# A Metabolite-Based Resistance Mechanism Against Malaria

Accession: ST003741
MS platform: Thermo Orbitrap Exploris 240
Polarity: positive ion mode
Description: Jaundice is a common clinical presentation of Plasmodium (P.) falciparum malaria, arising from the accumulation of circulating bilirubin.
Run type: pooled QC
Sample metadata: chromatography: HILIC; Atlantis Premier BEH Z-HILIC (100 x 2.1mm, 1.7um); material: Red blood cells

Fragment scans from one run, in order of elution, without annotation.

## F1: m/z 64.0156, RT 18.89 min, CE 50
40.0092	91
40.0764	84
40.4398	91
42.9274	84
44.3125	84
46.8820	81
47.7126	81
48.8890	83
49.0107	82
49.3430	90
49.9480	75
51.2369	85
51.9991	80
53.1644	88
55.0583	71
56.5326	87
57.5664	80
58.6907	83
58.6942	87
59.9041	100
60.3112	88
62.4803	97

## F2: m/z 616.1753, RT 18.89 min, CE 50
211.7966	21
482.1296	23
497.1369	48
498.1522	100
557.1658	87
603.6026	23
616.1741	94

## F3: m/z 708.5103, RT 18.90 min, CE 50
86.0197	6
225.9938	7
233.0373	7
240.9368	6
251.0463	16
327.0781	79
383.1412	59
439.1347	8
439.2043	56
495.2651	100
551.3259	97
572.5937	8
607.3891	49

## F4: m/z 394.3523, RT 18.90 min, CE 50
89.0594	100
124.9020	89
166.1980	87
394.3487	99

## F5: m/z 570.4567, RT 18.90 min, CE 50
89.0597	100
177.0932	69
481.0260	62
520.4589	77

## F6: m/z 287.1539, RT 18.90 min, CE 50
97.0052	63
97.8653	23
177.0678	100
180.0810	96
186.1583	22
245.9839	26

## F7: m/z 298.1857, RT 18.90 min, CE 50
51.9074	68
70.9451	63
136.0623	100
204.6977	67

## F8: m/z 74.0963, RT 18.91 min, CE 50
46.0650	11
74.0963	100

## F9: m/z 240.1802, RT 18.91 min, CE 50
84.9941	100
125.8802	83
157.0173	96
220.2430	90

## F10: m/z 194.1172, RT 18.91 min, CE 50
107.0492	32
135.0445	100
188.9163	19
194.1175	92

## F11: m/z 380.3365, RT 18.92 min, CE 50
51.7887	84
56.2887	100
78.3791	87
282.5884	93

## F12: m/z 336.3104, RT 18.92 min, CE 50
57.6688	95
71.3071	90
77.9760	90
98.5727	100
127.1930	89
142.4675	93
212.6788	84
313.5881	99
